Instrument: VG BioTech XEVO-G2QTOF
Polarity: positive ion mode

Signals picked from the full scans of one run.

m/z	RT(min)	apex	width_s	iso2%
588.281	3.73	3.0e2	10	-
177.126	3.73	2.2e2	7	-
213.072	3.73	1.7e2	6	-
405.127	3.73	1.5e2	9	-
407.141	3.73	1.3e2	8	-
933.274	3.76	3.3e2	5	-
205.090	3.76	2.7e2	5	-
933.247	3.76	2.5e2	5	-
85.028	3.78	5.1e2	3	-
515.116	3.78	1.9e2	11	-
793.243	3.80	5.2e2	8	-
191.138	3.80	2.6e2	8	-
107.086	3.80	2.5e2	7	-
517.144	3.80	2.3e2	9	-
312.122	3.80	1.9e2	8	-
1014.439	3.82	4.8e2	4	-
590.198	3.82	4.6e2	7	-
151.111	3.82	4.3e2	5	-
517.133	3.82	3.7e2	8	-
401.147	3.82	2.3e2	14	-
153.129	3.82	1.6e2	18	-
666.217	3.84	3.3e2	8	-
387.204	3.84	3.3e2	9	-
654.249	3.84	2.8e2	10	-
153.127	3.84	2.4e2	32	-
128.952	3.84	1.4e2	9	-
153.091	3.86	1.4e2	29	-
605.258	3.86	1.3e2	10	-
164.068	3.91	2.2e2	14	-
111.019	3.91	1.9e2	22	-
253.141	3.93	2.2e2	10	-
1182.504	3.93	1.3e2	9	-
372.205	3.95	5.0e2	18	-
435.164	3.95	3.4e2	9	-
486.235	3.95	1.7e2	9	-
572.212	3.95	1.4e2	6	-
622.262	3.97	3.8e2	10	-
173.131	3.97	3.5e2	12	-
576.254	3.97	2.7e2	15	-
579.194	3.97	2.4e2	13	-
549.254	3.97	2.1e2	8	-
147.077	3.97	1.2e2	14	-
183.100	3.97	1.2e2	14	-
330.135	3.99	2.6e2	11	-
579.221	3.99	2.6e2	16	-
165.124	3.99	1.9e2	16	-
163.148	3.99	1.7e2	11	-
193.157	3.99	1.5e2	7	-
373.134	3.99	1.5e2	9	-
186.958	3.99	1.5e2	19	-
164.042	3.99	1.2e2	10	-
158.960	4.03	5.1e2	19	-
701.125	4.03	3.8e2	12	-
636.249	4.03	3.4e2	9	-
706.270	4.03	2.9e2	7	-
175.148	4.05	4.7e2	21	-
181.085	4.05	4.2e2	5	-
664.206	4.05	3.6e2	14	-
779.280	4.05	2.2e2	11	-
145.050	4.05	2.2e2	8	-
235.168	4.05	1.4e2	9	-
135.116	4.07	2.8e2	11	-
141.956	4.07	1.8e2	12	-
110.020	4.09	3.6e2	22	-
119.085	4.09	1.7e2	10	-
173.131	4.12	5.1e2	10	-
447.097	4.12	4.5e2	8	-
372.215	4.12	3.6e2	14	-
233.157	4.12	1.4e2	7	-
643.169	4.16	5.0e2	7	-
215.105	4.16	2.3e2	11	-
646.266	4.16	2.3e2	13	-
448.095	4.18	4.7e2	7	-
163.111	4.18	2.5e2	16	-
684.252	4.18	1.8e2	16	-
508.204	4.19	3.9e2	11	-
205.124	4.19	3.1e2	10	-
253.147	4.19	2.6e2	8	-
684.265	4.19	2.4e2	7	-
165.089	4.19	2.4e2	3	-
565.204	4.19	2.1e2	5	-
147.116	4.19	1.9e2	18	-
191.110	4.19	1.5e2	8	-
604.264	4.21	2.5e2	8	-
528.190	4.21	1.2e2	14	-
473.193	4.23	2.8e2	7	-
625.162	4.23	2.0e2	9	-
217.157	4.23	1.6e2	16	-
631.202	4.25	3.5e2	7	-
224.166	4.25	3.1e2	19	-
545.196	4.25	2.6e2	13	-
455.198	4.25	2.1e2	6	-
371.148	4.25	1.9e2	13	-
527.197	4.25	1.7e2	10	-
233.154	4.29	1.5e2	13	-
775.282	4.30	5.0e2	10	-
858.366	4.30	4.2e2	7	-
637.161	4.30	3.6e2	8	-
233.119	4.30	3.0e2	7	-
537.201	4.30	1.8e2	5	-
696.304	4.30	1.3e2	8	-
669.241	4.30	1.2e2	7	-
419.158	4.32	1.8e2	8	-
355.106	4.34	3.0e2	8	-
529.201	4.34	2.2e2	7	-
837.288	4.34	2.0e2	11	-
708.265	4.34	1.9e2	9	-
127.039	4.34	1.7e2	10	-
545.214	4.34	1.7e2	5	-
654.242	4.34	1.7e2	23	-
793.290	4.34	1.4e2	16	-
775.267	4.36	2.9e2	10	-
235.173	4.36	2.8e2	7	-
496.293	4.36	2.5e2	12	-
622.272	4.36	2.5e2	8	-
688.280	4.36	1.8e2	10	-
777.274	4.36	1.7e2	12	-
705.224	4.40	4.5e2	10	-
563.187	4.40	4.0e2	11	-
1246.420	4.40	1.9e2	7	-
139.112	4.40	1.8e2	8	-
835.270	4.42	4.6e2	20	-
662.229	4.42	4.5e2	7	-
834.251	4.42	4.5e2	9	-
852.278	4.42	4.0e2	4	-
269.134	4.42	1.6e2	12	-
237.188	4.42	1.4e2	19	-
147.075	4.42	1.3e2	8	-
163.147	4.43	5.5e2	4	-
151.110	4.43	5.2e2	8	-
690.205	4.43	4.9e2	12	-
128.950	4.43	1.4e2	25	-
851.315	4.43	1.2e2	11	-
186.954	4.46	1.7e2	24	-
583.229	4.48	5.5e2	6	-
111.021	4.48	3.1e2	20	-
589.256	4.48	2.0e2	9	-
130.050	4.48	1.6e2	17	-
680.261	4.50	4.2e2	6	-
171.993	4.50	1.3e2	16	-
125.096	4.50	1.3e2	20	-
607.256	4.54	5.6e2	6	-
135.080	4.54	5.1e2	11	-
411.166	4.54	3.8e2	14	-
193.153	4.54	2.7e2	8	-
450.124	4.54	2.6e2	10	-
135.118	4.54	2.5e2	11	-
692.230	4.54	2.2e2	9	-
620.239	4.56	2.6e2	11	-
648.289	4.56	1.8e2	14	-
694.249	4.58	2.4e2	10	-
653.243	4.58	1.2e2	10	-
251.166	4.60	1.7e2	16	-
465.230	4.60	1.5e2	11	-
184.985	4.60	1.3e2	7	-
611.142	4.61	3.7e2	10	-
706.251	4.61	3.5e2	11	-
233.153	4.61	3.2e2	6	-
127.040	4.61	2.4e2	37	-
163.111	4.61	2.1e2	7	-
339.251	4.61	1.8e2	16	-
153.127	4.61	1.8e2	6	-
321.247	4.61	1.7e2	14	-
537.329	4.61	1.7e2	13	-
608.277	4.61	1.3e2	15	-
185.155	4.63	2.6e2	8	-
110.019	4.63	2.6e2	30	-
665.393	4.63	2.2e2	7	-
235.169	4.63	1.9e2	10	-
205.119	4.63	1.8e2	7	-
215.107	4.63	1.5e2	11	-
644.258	4.66	5.5e2	15	-
481.220	4.66	3.3e2	7	-
644.274	4.66	2.8e2	6	-
495.205	4.66	2.5e2	8	-
175.146	4.68	5.1e2	7	-
644.246	4.68	4.4e2	11	-
618.261	4.68	1.9e2	19	-
665.230	4.68	1.4e2	8	-
193.162	4.68	1.4e2	15	-
606.286	4.71	4.8e2	8	-
674.232	4.71	4.1e2	9	-
563.208	4.71	3.3e2	7	-
590.270	4.71	3.1e2	14	-
627.192	4.71	2.6e2	10	-
607.268	4.71	2.0e2	12	-
147.931	4.71	1.3e2	15	-
646.251	4.73	2.4e2	11	-
513.206	4.73	2.2e2	14	-
818.283	4.75	4.1e2	6	-
787.318	4.75	3.8e2	14	-
219.170	4.75	2.4e2	14	-
707.220	4.75	1.9e2	13	-
765.283	4.75	1.4e2	13	-
570.259	4.79	5.3e2	6	-
211.128	4.79	2.1e2	12	-
576.266	4.81	3.7e2	14	-
186.954	4.81	1.6e2	10	-
749.289	4.81	1.4e2	15	-
182.987	4.81	1.2e2	15	-
510.191	4.84	4.6e2	15	-
111.019	4.84	3.1e2	30	-
787.299	4.85	4.4e2	11	-
652.239	4.85	2.3e2	16	-
112.018	4.85	1.6e2	29	-
130.049	4.85	1.5e2	5	-
207.067	4.88	3.7e2	17	-
483.186	4.88	1.9e2	18	-
171.991	4.88	1.7e2	11	-
325.112	4.88	1.3e2	15	-
210.154	4.92	3.3e2	11	-
643.248	4.92	1.9e2	12	-
531.221	4.92	1.7e2	10	-
581.218	4.94	3.5e2	11	-
659.255	4.94	2.4e2	10	-
231.051	4.94	2.1e2	4	-
177.053	4.96	4.6e2	13	-
611.167	4.96	4.6e2	12	-
317.212	4.96	3.3e2	22	-
299.197	4.96	3.2e2	17	-
591.162	4.96	1.7e2	18	-
237.187	4.96	1.3e2	24	-
309.280	4.99	4.0e2	8	-
341.266	4.99	2.2e2	14	-
765.125	4.99	1.7e2	10	-
195.141	4.99	1.4e2	10	-
533.249	4.99	1.4e2	10	-
175.147	5.04	5.4e2	9	-
163.039	5.04	4.8e2	16	-
135.116	5.04	4.4e2	9	-
604.247	5.04	4.1e2	27	-
181.122	5.04	3.7e2	14	-
285.223	5.04	3.7e2	20	-
303.234	5.04	3.7e2	18	-
147.117	5.04	2.1e2	15	-
139.113	5.04	1.9e2	17	-
604.273	5.06	2.9e2	8	-
761.134	5.06	2.7e2	9	-
173.131	5.06	2.6e2	15	-
237.182	5.06	2.6e2	21	-
153.126	5.06	1.5e2	8	-
287.239	5.06	1.4e2	15	-
567.209	5.06	1.3e2	11	-
1133.341	5.08	4.5e2	6	-
249.147	5.08	4.1e2	10	-
221.118	5.08	3.3e2	10	-
596.175	5.08	3.1e2	8	-
355.100	5.08	2.9e2	8	-
540.207	5.08	2.7e2	4	-
690.243	5.08	2.6e2	10	-
233.156	5.08	2.1e2	36	-
169.123	5.08	1.8e2	11	-
763.150	5.08	1.2e2	8	-
1259.365	5.10	5.3e2	6	-
565.196	5.10	4.8e2	11	-
467.252	5.10	3.7e2	12	-
550.203	5.10	3.5e2	14	-
623.145	5.13	4.0e2	7	-
581.210	5.13	2.5e2	19	-
203.180	5.13	2.4e2	17	-
1018.328	5.18	3.5e2	6	-
155.105	5.18	1.3e2	21	-
530.222	5.20	3.5e2	11	-
285.216	5.20	2.2e2	22	-
147.121	5.20	1.3e2	17	-
525.185	5.20	1.3e2	7	-
457.291	5.22	5.0e2	11	-
317.206	5.22	3.1e2	11	-
159.118	5.22	2.6e2	10	-
1121.354	5.22	2.5e2	13	-
648.230	5.22	2.3e2	13	-
149.129	5.22	1.5e2	22	-
293.279	5.22	1.4e2	17	-
145.048	5.22	1.3e2	13	-
224.161	5.22	1.3e2	16	-
573.144	5.25	5.1e2	9	-
692.230	5.25	3.9e2	7	-
207.141	5.25	2.4e2	26	-
225.149	5.25	2.1e2	33	-
467.194	5.25	1.9e2	13	-
579.198	5.25	1.6e2	14	-
119.082	5.25	1.4e2	11	-
818.269	5.29	2.8e2	9	-
643.382	5.29	2.6e2	12	-
239.167	5.29	1.5e2	20	-
213.149	5.29	1.3e2	22	-
151.109	5.29	1.3e2	12	-
513.219	5.31	5.3e2	13	-
523.216	5.31	4.9e2	12	-
581.198	5.31	3.7e2	5	-
303.227	5.31	2.7e2	23	-
439.247	5.31	1.7e2	23	-
465.234	5.31	1.7e2	29	-
631.283	5.34	5.7e2	9	-
1135.342	5.34	4.4e2	15	-
495.216	5.34	4.2e2	13	-
1155.345	5.34	3.3e2	12	-
125.058	5.34	2.8e2	18	-
121.101	5.34	2.8e2	25	-
1164.354	5.34	2.4e2	13	-
163.148	5.34	1.8e2	12	-
650.199	5.34	1.5e2	14	-
193.160	5.34	1.3e2	22	-
219.175	5.37	4.5e2	15	-
1054.356	5.37	4.3e2	13	-
175.149	5.37	4.0e2	8	-
209.150	5.37	2.5e2	11	-
441.301	5.37	2.4e2	15	-
119.088	5.37	1.9e2	11	-
481.197	5.42	5.0e2	9	-
499.217	5.42	3.6e2	11	-
449.099	5.42	3.4e2	10	-
704.250	5.42	2.2e2	11	-
159.115	5.42	2.1e2	14	-
251.167	5.42	1.9e2	15	-
587.245	5.42	1.8e2	13	-
161.130	5.42	1.7e2	22	-
125.093	5.42	1.6e2	17	-
562.232	5.42	1.3e2	9	-
499.233	5.44	2.5e2	15	-
147.114	5.44	2.0e2	27	-
765.139	5.44	1.5e2	15	-
512.193	5.47	2.6e2	12	-
763.139	5.47	2.5e2	15	-
305.250	5.47	2.5e2	11	-
580.188	5.47	2.2e2	15	-
267.194	5.47	1.5e2	11	-
265.179	5.50	3.6e2	13	-
163.035	5.50	3.2e2	16	-
628.147	5.50	3.2e2	13	-
233.189	5.50	2.5e2	13	-
149.133	5.50	2.1e2	18	-
155.105	5.50	1.9e2	9	-
530.209	5.50	1.8e2	9	-
569.244	5.50	1.7e2	12	-
355.096	5.50	1.7e2	12	-
231.053	5.50	1.7e2	18	-
293.210	5.50	1.6e2	13	-
634.308	5.54	5.2e2	6	-
482.234	5.54	3.1e2	7	-
147.117	5.54	2.8e2	17	-
209.154	5.54	2.7e2	6	-
513.228	5.54	1.9e2	11	-
523.245	5.54	1.7e2	8	-
763.115	5.54	1.4e2	11	-
259.206	5.56	4.8e2	4	-
535.297	5.56	2.7e2	16	-
450.108	5.56	2.0e2	9	-
483.236	5.56	1.9e2	10	-
191.146	5.56	1.7e2	13	-
319.224	5.56	1.3e2	14	-
1295.178	5.59	5.4e2	4	-
491.177	5.59	4.6e2	4	-
626.258	5.59	4.2e2	14	-
565.195	5.59	3.2e2	3	-
632.289	5.59	3.2e2	8	-
110.018	5.59	1.4e2	11	-
723.344	5.59	1.3e2	4	-
643.268	5.60	5.1e2	3	-
209.118	5.60	5.0e2	4	-
1294.498	5.60	2.0e2	4	-
1295.148	5.61	2.6e2	5	-
169.087	5.61	2.3e2	5	-
139.110	5.61	2.0e2	37	-
361.096	5.61	1.9e2	3	-
648.223	5.61	1.6e2	8	-
712.190	5.62	5.3e2	3	-
449.114	5.62	3.9e2	4	-
661.395	5.62	3.1e2	3	-
231.049	5.62	2.1e2	18	-
662.255	5.62	2.0e2	3	-
627.158	5.62	1.8e2	8	-
579.208	5.62	1.7e2	11	-
541.225	5.62	1.2e2	9	-
395.326	5.63	2.5e2	5	-
157.123	5.63	1.2e2	6	-
158.960	5.64	4.6e2	14	-
130.968	5.64	2.2e2	11	-
650.286	5.64	1.6e2	8	-
158.003	5.64	1.5e2	6	-
628.263	5.64	1.5e2	3	-
153.130	5.64	1.4e2	5	-
590.271	5.65	2.6e2	4	-
112.018	5.65	2.4e2	10	-
545.187	5.65	2.3e2	5	-
561.307	5.65	1.6e2	6	-
1289.519	5.68	4.5e2	4	-
307.263	5.68	4.3e2	8	-
1289.475	5.68	3.9e2	5	-
343.283	5.68	2.8e2	5	-
265.183	5.68	2.1e2	6	-
247.164	5.68	1.6e2	8	-
525.275	5.69	5.5e2	6	-
465.189	5.69	5.1e2	4	-
111.020	5.69	4.2e2	12	-
530.196	5.69	3.1e2	6	-
621.169	5.69	3.1e2	7	-
219.176	5.69	2.8e2	8	-
307.266	5.69	2.4e2	7	-
225.147	5.69	2.0e2	15	-
